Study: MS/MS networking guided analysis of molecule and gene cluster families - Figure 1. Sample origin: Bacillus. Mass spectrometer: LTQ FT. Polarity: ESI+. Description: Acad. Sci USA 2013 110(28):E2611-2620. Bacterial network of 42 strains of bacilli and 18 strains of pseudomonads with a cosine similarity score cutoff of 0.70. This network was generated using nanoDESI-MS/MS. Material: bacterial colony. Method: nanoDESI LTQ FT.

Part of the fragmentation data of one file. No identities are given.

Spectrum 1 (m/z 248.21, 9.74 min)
118.132 | 10000
131.128 | 4580
157.175 | 267
159.136 | 2048
201.087 | 9170
202.134 | 1346
204.167 | 253
211.162 | 261
229.112 | 971
230.113 | 880
231.105 | 248
242.230 | 281

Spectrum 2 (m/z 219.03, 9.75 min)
132.001 | 284
145.119 | 423
148.022 | 9526
150.138 | 269
151.133 | 250
158.185 | 415
159.087 | 1655
161.136 | 227
169.947 | 219
172.197 | 757
173.140 | 2266
175.205 | 4021
188.206 | 375
191.246 | 271
197.784 | 325
200.198 | 4661
201.105 | 10000
202.095 | 406
209.190 | 646
210.185 | 826
213.261 | 309
213.926 | 435

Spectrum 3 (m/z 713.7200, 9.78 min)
370.211 | 1246
527.297 | 1720
543.274 | 1467
550.228 | 1598
565.205 | 1610
566.114 | 1613
567.111 | 1888
576.364 | 1791
581.242 | 2124
584.328 | 1776
592.219 | 4448
593.238 | 2086
594.166 | 1418
597.254 | 2771
612.391 | 1465
622.182 | 1863
623.187 | 1216
625.295 | 2001
638.634 | 2141
650.250 | 1705
651.609 | 1312
652.294 | 2458
653.283 | 4573
654.164 | 1747
655.257 | 1274
667.638 | 1675
668.542 | 2001
669.510 | 1909
670.343 | 1711
676.388 | 1941
682.468 | 1752
694.300 | 10000
695.287 | 10000
696.188 | 4873
697.210 | 2886
703.604 | 1771

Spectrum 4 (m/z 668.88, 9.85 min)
494.350 | 1124
498.091 | 1458
503.125 | 1279
505.326 | 1373
506.292 | 1504
520.151 | 1858
521.257 | 1392
522.320 | 1073
534.339 | 1859
536.279 | 1450
537.409 | 2390
539.392 | 1780
548.406 | 1588
552.362 | 2202
553.326 | 1285
554.680 | 1185
568.453 | 1433
586.434 | 1125
588.435 | 1614
605.444 | 1210
608.164 | 3796
609.116 | 3103
611.977 | 1096
619.241 | 1214
623.321 | 3518
624.366 | 2462
625.195 | 1646
637.791 | 1321
638.962 | 1547
646.014 | 1398
649.333 | 7358
650.291 | 10000
651.239 | 5371
652.065 | 3198
658.792 | 3608
659.678 | 1719

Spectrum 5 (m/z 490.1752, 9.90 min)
324.075 | 1044
327.217 | 816
343.275 | 1117
358.243 | 1357
360.155 | 829
361.306 | 935
369.009 | 932
370.241 | 845
374.361 | 1453
375.452 | 1050
386.240 | 951
386.975 | 1012
399.102 | 1716
400.196 | 2421
415.105 | 860
416.057 | 1265
424.083 | 819
426.022 | 889
427.211 | 984
430.256 | 1914
432.089 | 928
445.380 | 1229
446.425 | 851
454.278 | 1113
458.979 | 1188
459.958 | 2952
461.258 | 818
466.687 | 1882
471.262 | 10000
472.260 | 5786
473.225 | 1650
478.528 | 833
479.754 | 2805
480.375 | 4492
481.294 | 2876
483.068 | 1016

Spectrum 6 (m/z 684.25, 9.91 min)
511.827 | 665
512.525 | 614
527.331 | 1027
535.250 | 648
536.245 | 2074
537.252 | 1473
538.295 | 945
550.518 | 1042
552.382 | 809
553.464 | 825
555.403 | 1095
563.114 | 804
567.343 | 837
568.327 | 1040
569.069 | 698
593.036 | 759
594.206 | 820
609.479 | 1311
610.578 | 1061
622.465 | 827
623.245 | 1182
624.451 | 1011
627.516 | 933
638.581 | 854
639.379 | 1724
640.563 | 1812
648.154 | 937
649.445 | 974
653.294 | 1071
661.622 | 752
665.280 | 9448
666.316 | 10000
667.281 | 3621
668.281 | 661
674.189 | 3333
675.179 | 681

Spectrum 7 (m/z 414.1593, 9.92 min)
216.051 | 988
234.154 | 1572
252.152 | 533
301.095 | 530
323.093 | 308
324.183 | 373
325.239 | 329
353.138 | 376
354.245 | 239
360.133 | 449
378.224 | 707
396.186 | 10000
397.166 | 453
398.124 | 305
404.123 | 363
405.139 | 799

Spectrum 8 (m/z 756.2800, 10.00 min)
412.109 | 1260
413.154 | 2769
414.164 | 3237
527.444 | 1080
529.355 | 961
543.610 | 976
569.238 | 1120
584.390 | 1447
591.204 | 1251
593.334 | 978
594.128 | 1747
608.254 | 1376
609.263 | 2137
624.324 | 1770
627.442 | 2214
628.537 | 1130
635.140 | 1803
636.167 | 1714
640.264 | 1361
641.440 | 1313
642.289 | 959
665.428 | 1096
666.206 | 952
681.545 | 1143
694.421 | 2151
695.261 | 1578
696.175 | 1015
711.207 | 2825
712.311 | 2391
713.245 | 1385
725.382 | 1365
736.778 | 1663
737.399 | 7080
738.446 | 10000
739.443 | 3699
747.216 | 2131

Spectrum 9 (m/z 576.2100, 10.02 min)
233.101 | 1174
410.179 | 901
412.450 | 908
414.286 | 1359
428.249 | 1155
429.208 | 1215
447.447 | 1077
455.098 | 956
456.138 | 1372
460.273 | 2400
461.374 | 1080
462.321 | 1248
474.084 | 887
485.137 | 1832
486.261 | 1326
487.237 | 989
490.338 | 1133
501.968 | 1156
511.243 | 898
514.429 | 1447
515.234 | 1973
516.157 | 1239
517.108 | 1531
518.750 | 1261
531.200 | 2981
532.047 | 1014
533.022 | 2257
539.284 | 997
540.067 | 1053
545.154 | 1671
547.148 | 909
557.316 | 10000
558.262 | 7583
559.263 | 4133
566.256 | 3921
567.059 | 2761

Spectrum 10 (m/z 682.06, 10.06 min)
459.277 | 1234
510.294 | 2002
519.269 | 1635
533.648 | 1841
534.290 | 3699
535.221 | 3674
536.179 | 1909
550.268 | 2140
552.322 | 1329
561.303 | 2047
562.198 | 1038
565.221 | 1219
566.439 | 1622
567.311 | 1451
581.313 | 1399
589.833 | 1088
590.962 | 1389
592.140 | 2494
593.413 | 1067
607.239 | 1300
608.084 | 2512
609.072 | 1409
620.498 | 2385
621.313 | 2432
636.358 | 2494
637.252 | 1934
638.121 | 1331
639.134 | 1255
645.449 | 1689
651.026 | 1461
652.143 | 1674
662.545 | 3455
663.344 | 10000
664.325 | 5215
665.182 | 3643
672.010 | 4700

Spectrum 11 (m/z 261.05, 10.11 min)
129.121 | 626
171.148 | 208
173.150 | 10000
190.955 | 385
201.143 | 387
215.190 | 1119
217.033 | 354
242.130 | 2186
243.110 | 2119
244.208 | 1515
251.091 | 351
251.945 | 362

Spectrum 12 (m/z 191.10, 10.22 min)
63.062 | 551
119.983 | 239
122.922 | 3804
126.145 | 729
127.152 | 1118
129.155 | 239
130.139 | 533
137.076 | 469
149.121 | 496
150.138 | 762
158.154 | 532
164.157 | 217
173.212 | 10000
174.181 | 3489
175.194 | 1410
183.213 | 409
185.078 | 811

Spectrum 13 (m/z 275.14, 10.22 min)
129.174 | 845
141.065 | 777
156.073 | 4451
157.183 | 3943
158.167 | 600
174.081 | 957
184.145 | 1511
185.074 | 1367
186.147 | 5811
193.219 | 1188
202.188 | 526
203.003 | 777
203.997 | 656
212.189 | 607
213.148 | 678
214.160 | 814
215.112 | 1174
226.263 | 537
228.107 | 2117
229.139 | 2021
230.172 | 1815
231.074 | 2119
238.155 | 1245
244.231 | 861
245.194 | 825
246.142 | 560
252.828 | 646
256.153 | 10000
257.109 | 5459
258.240 | 1069
259.198 | 619
262.946 | 788
265.172 | 5342
265.850 | 2402
268.178 | 654
269.024 | 872

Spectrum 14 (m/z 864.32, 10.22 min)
521.124 | 2438
522.064 | 2505
689.452 | 1904
692.122 | 1420
701.217 | 1587
716.358 | 2048
717.303 | 3376
718.155 | 3081
733.231 | 2482
736.371 | 1459
743.146 | 3281
747.239 | 1578
748.356 | 1716
749.509 | 1758
772.956 | 1503
774.107 | 2156
785.032 | 2223
789.290 | 3071
790.390 | 3254
799.175 | 1765
802.497 | 2257
803.222 | 2325
804.236 | 2432
805.151 | 1554
814.854 | 1461
819.291 | 3105
820.269 | 2401
821.254 | 1987
829.046 | 1920
833.481 | 3716
841.471 | 2006
844.808 | 3340
845.430 | 7266
846.430 | 10000
847.436 | 7412
848.354 | 2654

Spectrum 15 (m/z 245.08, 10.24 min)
111.976 | 549
129.168 | 1219
146.129 | 841
147.125 | 374
148.063 | 203
155.167 | 280
157.086 | 1428
171.202 | 421
175.208 | 224
184.060 | 299
185.219 | 801
186.197 | 355
189.243 | 202
199.132 | 10000
203.105 | 556
204.203 | 226
209.141 | 454
213.979 | 328
217.012 | 375
224.199 | 206
226.152 | 3022
227.092 | 4751
228.070 | 765
229.231 | 1791

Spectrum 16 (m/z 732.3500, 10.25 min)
389.249 | 1646
390.292 | 1047
407.236 | 1250
509.418 | 975
552.177 | 1186
560.586 | 1619
568.695 | 1631
569.326 | 3230
570.344 | 1704
584.227 | 1228
585.177 | 2147
599.155 | 1339
600.209 | 1023
601.219 | 1168
603.435 | 1510
604.283 | 1017
611.239 | 984
612.270 | 2363
613.324 | 1846
616.520 | 1880
617.475 | 1278
618.424 | 1103
642.141 | 1508
659.217 | 1175
670.687 | 1097
671.342 | 2847
672.207 | 1571
673.307 | 1277
687.332 | 2554
688.414 | 1499
689.121 | 1157
695.406 | 1284
696.486 | 1033
713.256 | 6108
714.337 | 10000
715.370 | 5283

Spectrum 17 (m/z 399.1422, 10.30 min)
207.093 | 2086
208.154 | 1267
230.138 | 2080
246.116 | 1046
250.227 | 1921
265.067 | 976
268.233 | 853
269.138 | 621
270.074 | 1414
279.101 | 717
285.071 | 919
286.228 | 2272
298.295 | 988
308.222 | 2170
309.240 | 787
311.196 | 815
317.168 | 897
326.174 | 596
338.143 | 1736
339.285 | 1127
340.403 | 777
352.121 | 836
353.152 | 842
354.210 | 1296
355.353 | 780
356.192 | 783
363.155 | 622
368.206 | 1298
380.242 | 7217
381.144 | 5947
382.056 | 10000
386.773 | 617
389.475 | 6792
390.328 | 1219
390.980 | 999
392.692 | 1254

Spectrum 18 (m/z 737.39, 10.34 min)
394.189 | 1152
395.163 | 1256
556.231 | 853
571.216 | 1036
572.198 | 1305
574.201 | 874
575.308 | 1075
580.403 | 1060
589.505 | 2661
590.384 | 1675
591.346 | 1396
605.256 | 986
606.268 | 1382
607.414 | 869
608.391 | 1942
616.254 | 908
617.241 | 1482
622.174 | 1156
638.238 | 1052
646.120 | 910
647.178 | 1234
663.206 | 1296
664.260 | 1277
665.632 | 854
676.266 | 1971
677.321 | 2178
688.024 | 1006
692.273 | 2341
693.359 | 1940
694.279 | 1211
700.378 | 1542
701.297 | 1624
718.232 | 6401
719.276 | 10000
720.236 | 4714
728.448 | 1385

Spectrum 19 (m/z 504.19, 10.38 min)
161.102 | 920
244.271 | 923
324.254 | 1017
341.267 | 942
342.229 | 1584
356.039 | 1521
357.415 | 1532
365.172 | 1260
371.153 | 981
372.223 | 2180
375.216 | 1368
383.264 | 884
386.256 | 957
388.384 | 1094
413.072 | 1461
414.355 | 1477
415.207 | 1050
429.426 | 952
430.424 | 956
442.421 | 1156
443.375 | 2100
445.117 | 1515
445.822 | 1361
458.073 | 864
459.091 | 1974
460.487 | 1857
468.228 | 1298
473.281 | 1475
481.653 | 1399
485.310 | 10000
486.360 | 9028
487.226 | 2151
488.543 | 807
494.122 | 4595
494.809 | 2681
495.465 | 1726

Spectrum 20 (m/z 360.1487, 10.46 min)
197.243 | 906
213.201 | 2260
214.136 | 3372
229.071 | 1403
245.221 | 768
260.153 | 792
263.247 | 1499
269.118 | 1172
270.045 | 1851
271.073 | 712
272.147 | 778
287.057 | 1179
288.174 | 1261
292.062 | 847
296.202 | 728
299.256 | 812
300.251 | 976
301.012 | 1476
302.865 | 1134
313.275 | 1608
314.310 | 1335
315.109 | 776
316.120 | 1653
325.353 | 1772
332.179 | 887
341.150 | 4651
342.102 | 7759
343.200 | 4348
344.316 | 781
347.922 | 2742
350.024 | 3337
351.034 | 10000
351.911 | 2316
353.311 | 1654
354.044 | 949
354.652 | 872

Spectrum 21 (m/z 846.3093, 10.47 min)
325.049 | 1624
503.104 | 2878
504.171 | 2096
674.287 | 3315
675.299 | 1709
698.202 | 3364
699.237 | 4272
700.275 | 3418
714.021 | 2241
726.315 | 1570
727.344 | 2188
730.367 | 2629
732.307 | 2262
756.119 | 3240
757.137 | 1982
771.982 | 1849
772.944 | 2915
779.867 | 1962
782.573 | 2050
784.632 | 2111
786.058 | 2350
786.989 | 1571
791.501 | 2014
796.706 | 1588
798.762 | 1837
801.403 | 2996
802.453 | 3191
803.439 | 1929
815.827 | 2053
819.661 | 1632
823.251 | 1575
826.675 | 2025
827.623 | 10000
828.523 | 6777
829.418 | 7549
836.763 | 1562

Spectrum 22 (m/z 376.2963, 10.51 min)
211.263 | 1047
213.175 | 1488
214.254 | 1611
229.130 | 3442
230.086 | 8428
243.225 | 1414
244.266 | 1117
245.120 | 2244
246.238 | 1600
260.290 | 1829
261.235 | 2654
262.228 | 1247
263.217 | 1238
279.323 | 1217
285.122 | 3594
286.170 | 5103
287.236 | 1658
315.255 | 1164
316.127 | 1608
330.273 | 1316
331.246 | 2607
332.175 | 1665
339.341 | 1609
340.415 | 2444
341.296 | 1150
345.295 | 1211
348.225 | 1371
357.280 | 5308
358.279 | 10000
359.215 | 5430
360.004 | 1129
365.061 | 1481
366.286 | 8140
367.446 | 6353
368.251 | 1953
369.253 | 1404

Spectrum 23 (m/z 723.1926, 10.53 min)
381.337 | 1594
382.145 | 2267
383.191 | 1714
496.376 | 1310
562.168 | 1329
563.192 | 1255
576.238 | 1316
577.229 | 1696
578.324 | 2156
579.381 | 1105
587.231 | 1022
591.296 | 1036
593.228 | 1265
594.186 | 1004
596.372 | 1727
597.499 | 1442
604.154 | 1431
605.123 | 1040
608.362 | 966
609.308 | 1840
610.313 | 1595
611.385 | 999
634.052 | 1268
637.101 | 1219
650.909 | 1482
662.518 | 1310
679.578 | 1017
680.419 | 3730
681.323 | 1722
688.269 | 1165
689.306 | 1198
690.408 | 1028
706.321 | 7881
707.327 | 10000
708.324 | 3962
715.564 | 1648

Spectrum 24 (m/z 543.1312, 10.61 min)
365.150 | 5747
373.352 | 2576
374.272 | 1072
382.143 | 1232
383.224 | 1322
397.253 | 1068
398.227 | 2177
399.111 | 1354
413.271 | 1693
414.201 | 2260
416.446 | 2612
417.430 | 1228
424.263 | 1620
425.358 | 1015
430.228 | 2072
432.304 | 996
447.303 | 1050
454.125 | 1165
455.160 | 1726
470.478 | 2739
484.260 | 2126
485.335 | 1152
487.587 | 1506
499.358 | 1212
500.278 | 2076
501.170 | 1188
502.268 | 1565
509.338 | 1768
514.465 | 1198
522.899 | 1287
526.259 | 8394
527.354 | 10000
528.382 | 3279
535.141 | 6138
536.068 | 6768
537.075 | 2041

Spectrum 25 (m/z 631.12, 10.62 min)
438.930 | 1075
456.219 | 1131
468.356 | 2147
469.265 | 848
479.357 | 1311
483.275 | 1349
484.302 | 1219
498.579 | 927
500.697 | 1653
501.520 | 907
502.412 | 1169
510.207 | 895
511.223 | 889
514.208 | 891
515.372 | 1833
516.353 | 947
517.256 | 1115
556.738 | 850
557.401 | 1550
569.145 | 946
570.296 | 1539
571.333 | 1317
586.200 | 2537
587.338 | 1786
588.270 | 1020
594.330 | 963
595.219 | 1533
599.604 | 872
600.269 | 911
602.274 | 862
608.038 | 1240
612.298 | 10000
613.327 | 7051
614.348 | 1860
620.794 | 2239
621.564 | 2290

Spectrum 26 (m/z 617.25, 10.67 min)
226.083 | 760
410.175 | 1057
452.339 | 955
454.261 | 1848
455.141 | 875
469.127 | 1299
470.295 | 1142
479.309 | 788
483.316 | 764
487.362 | 1481
488.308 | 1370
497.168 | 790
497.988 | 1131
501.372 | 2213
502.430 | 891
503.264 | 1276
515.499 | 891
527.316 | 1536
542.297 | 1907
543.394 | 2249
544.206 | 1335
556.070 | 2372
557.186 | 5049
558.214 | 2179
559.341 | 840
572.276 | 1525
573.277 | 1780
574.310 | 1342
580.517 | 1278
586.302 | 1151
598.289 | 10000
599.275 | 4590
600.197 | 3472
601.234 | 760
607.128 | 4297
608.078 | 1027

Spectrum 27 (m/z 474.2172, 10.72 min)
245.117 | 953
246.223 | 1079
262.221 | 947
311.301 | 1227
312.160 | 1038
342.321 | 1276
344.281 | 977
345.318 | 1975
353.229 | 936
354.311 | 1172
355.187 | 932
356.235 | 1126
358.338 | 1329
383.372 | 1328
384.188 | 2256
385.101 | 1698
386.053 | 1212
391.302 | 1006
399.271 | 1177
400.192 | 1205
405.489 | 939
414.041 | 1428
416.416 | 2499
430.193 | 1344
437.327 | 1420
438.285 | 1354
439.342 | 967
443.357 | 1597
451.459 | 1466
455.318 | 10000
456.302 | 9097
457.292 | 2576
464.226 | 4187
465.017 | 7544
465.901 | 1028
466.994 | 1028

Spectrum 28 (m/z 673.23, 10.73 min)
347.091 | 1261
348.341 | 1178
488.235 | 1349
504.206 | 1142
507.271 | 1512
509.281 | 1583
510.257 | 4346
511.261 | 1283
524.452 | 1118
525.299 | 1825
526.330 | 1608
540.250 | 1013
541.287 | 1467
543.314 | 1393
544.343 | 2339
545.280 | 1021
552.413 | 1047
557.291 | 2281
559.439 | 1658
583.264 | 1147
612.263 | 1510
614.589 | 1343
615.697 | 1754
625.926 | 1127
628.144 | 3103
629.290 | 1522
630.337 | 1114
637.288 | 1414
638.325 | 1108
653.771 | 2443
654.394 | 10000
655.393 | 8423
656.344 | 3325
657.337 | 1012
663.149 | 2634
664.087 | 1802

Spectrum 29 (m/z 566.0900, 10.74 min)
222.993 | 6450
224.083 | 1229
397.139 | 907
403.354 | 1069
415.169 | 887
418.231 | 1292
419.220 | 1466
419.989 | 1090
430.280 | 948
434.324 | 1428
437.201 | 2274
445.298 | 2234
446.087 | 1862
450.269 | 1332
451.220 | 1012
452.395 | 1460
468.568 | 947
476.315 | 1226
491.674 | 1515
494.496 | 1683
500.221 | 1484
505.189 | 1025
506.238 | 1981
509.909 | 905
511.336 | 1235
520.520 | 1348
521.396 | 2742
522.322 | 1492
529.190 | 1608
530.195 | 938
531.345 | 883
547.220 | 10000
548.232 | 6343
549.147 | 2854
556.216 | 6021
557.274 | 3584

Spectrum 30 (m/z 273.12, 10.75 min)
156.077 | 10000
182.122 | 237
183.193 | 287
192.060 | 207
197.103 | 203
201.197 | 446
212.190 | 334
213.170 | 1151
227.269 | 1747
228.154 | 2837
229.124 | 421
243.293 | 367
254.250 | 1020
255.197 | 1932
256.151 | 394
263.104 | 679
264.126 | 1599
264.906 | 395
266.108 | 275
266.905 | 575
267.778 | 203

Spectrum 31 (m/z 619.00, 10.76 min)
375.281 | 1176
431.312 | 2457
450.085 | 1444
454.279 | 1292
471.363 | 1713
472.336 | 2424
487.317 | 1635
488.139 | 1348
489.305 | 1871
490.336 | 3157
498.178 | 1137
499.262 | 1266
501.337 | 1151
502.656 | 1146
503.442 | 2151
504.414 | 2142
519.027 | 1445
528.609 | 1271
529.478 | 1431
542.592 | 1514
545.262 | 1154
558.020 | 3218
559.252 | 1948
574.318 | 2837
575.304 | 1870
576.894 | 1547
582.330 | 2808
583.421 | 1302
587.953 | 1627
599.709 | 4734
600.412 | 9355
601.367 | 10000
602.383 | 3708
607.073 | 3782
607.982 | 6230
609.099 | 3857

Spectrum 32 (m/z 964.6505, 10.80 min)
294.275 | 1052
360.223 | 6201
378.216 | 2939
396.181 | 10000
621.192 | 2157
622.177 | 1873
712.161 | 891
720.452 | 739
758.449 | 734
792.527 | 1083
796.434 | 766
802.148 | 1006
816.980 | 1471
844.497 | 818
849.600 | 1127
866.388 | 799
875.466 | 1146
889.240 | 1383
891.950 | 938
900.982 | 778
902.160 | 784
918.212 | 739
918.923 | 788
919.814 | 1345
920.573 | 1572
921.630 | 1193
927.307 | 2046
929.328 | 979
932.443 | 814
933.343 | 1151
944.593 | 778
945.490 | 3704
946.470 | 7036
947.501 | 3967
948.477 | 2866
954.433 | 1263

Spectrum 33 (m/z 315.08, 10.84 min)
136.124 | 934
140.127 | 420
147.149 | 670
152.030 | 373
197.215 | 478
199.221 | 362
201.062 | 413
217.277 | 423
224.011 | 1394
225.131 | 456
226.163 | 768
227.193 | 367
230.086 | 331
239.944 | 351
242.015 | 457
243.151 | 526
245.991 | 1526
250.258 | 311
254.196 | 970
255.221 | 483
256.829 | 447
268.144 | 870
269.232 | 875
270.202 | 1190
271.330 | 620
272.335 | 570
278.064 | 919
279.230 | 445
284.037 | 368
285.973 | 373
296.114 | 10000
297.163 | 3027
298.211 | 3250
299.149 | 577
303.198 | 344
305.372 | 3064

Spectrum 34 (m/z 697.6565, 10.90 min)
490.251 | 1780
509.178 | 1462
527.321 | 5117
528.340 | 1586
534.228 | 1392
535.404 | 1707
536.287 | 1532
549.400 | 2783
550.228 | 5532
551.190 | 2727
552.128 | 1580
565.213 | 1647
567.321 | 2041
568.452 | 1460
576.228 | 1412
577.255 | 2360
578.338 | 1561
581.266 | 1925
582.291 | 1589
583.414 | 2227
595.548 | 1437
608.228 | 2396
622.046 | 1437
623.147 | 2583
624.316 | 1959
636.244 | 2866
637.290 | 4524
638.216 | 2478
652.104 | 2939
653.139 | 3906
654.437 | 2462
662.355 | 1868
678.327 | 10000
679.339 | 6416
680.303 | 5718
681.235 | 3337

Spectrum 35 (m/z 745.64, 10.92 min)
402.363 | 1192
403.095 | 2874
515.526 | 1025
556.281 | 942
583.360 | 1658
584.131 | 1131
598.351 | 2087
599.346 | 2546
609.726 | 1149
613.468 | 1050
615.185 | 1428
616.434 | 2014
617.360 | 1517
624.847 | 2433
629.373 | 1271
630.407 | 1881
631.412 | 1478
656.748 | 1059
671.167 | 1150
671.967 | 1220
682.171 | 1017
685.052 | 1577
687.308 | 1002
700.416 | 1530
701.476 | 2338
702.422 | 1412
710.268 | 1316
714.359 | 1008
715.279 | 994
716.469 | 984
722.602 | 1036
723.426 | 931
726.413 | 5342
727.387 | 10000
728.324 | 9653
729.531 | 3364

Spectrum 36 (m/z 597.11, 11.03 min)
344.305 | 1361
345.337 | 1162
354.341 | 1019
404.327 | 1090
405.206 | 1017
425.380 | 1225
434.327 | 1879
435.250 | 2057
436.264 | 1525
450.181 | 1316
465.364 | 1234
467.212 | 1573
468.299 | 2527
481.310 | 1825
483.289 | 1365
485.254 | 1204
506.297 | 4741
507.440 | 1260
515.331 | 4431
523.256 | 1594
524.821 | 1631
525.923 | 1818
527.552 | 1896
531.758 | 1144
536.143 | 2032
537.289 | 1854
538.334 | 2681
551.912 | 2262
552.955 | 2371
566.229 | 1582
578.315 | 10000
579.297 | 6113
580.259 | 3889
586.764 | 1459
587.550 | 3975
588.701 | 1147

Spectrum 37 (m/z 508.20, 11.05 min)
164.859 | 1365
264.264 | 1054
310.329 | 779
336.256 | 783
337.014 | 728
345.274 | 1877
347.172 | 10000
354.283 | 599
361.241 | 1005
365.211 | 1076
379.216 | 828
380.134 | 724
387.196 | 1409
393.225 | 633
407.021 | 1342
417.322 | 2365
419.076 | 648
426.367 | 4045
432.658 | 1318
433.944 | 828
434.927 | 1154
442.496 | 682
447.281 | 705
448.283 | 771
449.144 | 646
451.037 | 599
463.495 | 1442
465.492 | 710
471.311 | 1970
472.343 | 594
478.134 | 641
489.221 | 5059
490.235 | 4441
491.221 | 2074
498.094 | 2512
499.060 | 3987

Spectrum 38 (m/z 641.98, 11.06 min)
436.222 | 1164
468.174 | 1096
472.281 | 1281
476.299 | 1174
479.334 | 1143
508.308 | 1570
509.218 | 1083
510.243 | 1161
511.138 | 1194
512.313 | 2236
513.267 | 1766
521.354 | 1432
524.790 | 1364
526.521 | 2406
527.346 | 1169
528.477 | 1373
536.104 | 1116
542.168 | 1138
551.381 | 2410
552.264 | 2061
553.373 | 1287
567.472 | 1497
580.576 | 1072
583.193 | 1146
594.854 | 1354
596.518 | 1224
597.328 | 1434
598.266 | 1365
605.415 | 1664
611.372 | 1104
622.667 | 4841
623.335 | 10000
624.351 | 7148
625.420 | 2698
632.135 | 4126
633.165 | 1088

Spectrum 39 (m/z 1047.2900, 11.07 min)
539.822 | 1895
637.313 | 2698
705.192 | 3293
730.553 | 2115
777.321 | 1968
802.773 | 2201
822.371 | 2328
840.189 | 2930
842.019 | 1902
845.288 | 1832
846.679 | 2012
855.823 | 2170
881.153 | 3257
883.419 | 2209
884.718 | 2419
897.694 | 2720
901.502 | 2747
917.713 | 2080
918.433 | 2228
928.807 | 3513
929.499 | 1986
971.730 | 2534
979.375 | 1956
986.239 | 3394
987.418 | 2078
989.248 | 4072
1002.327 | 3254
1004.774 | 2808
1011.250 | 2917
1017.131 | 4219
1024.792 | 2590
1027.883 | 5161
1028.610 | 6592
1030.068 | 10000
1031.022 | 4526
1031.845 | 5083

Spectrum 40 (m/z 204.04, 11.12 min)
120.046 | 388
129.134 | 10000
130.171 | 1139
132.104 | 894
136.138 | 1281
143.094 | 1342
144.168 | 357
145.122 | 213
152.064 | 295
157.107 | 781
158.197 | 1757
162.046 | 225
167.967 | 216
172.163 | 354
173.076 | 264
175.195 | 1584
185.135 | 3740
186.158 | 5840
187.152 | 1611
191.901 | 1348
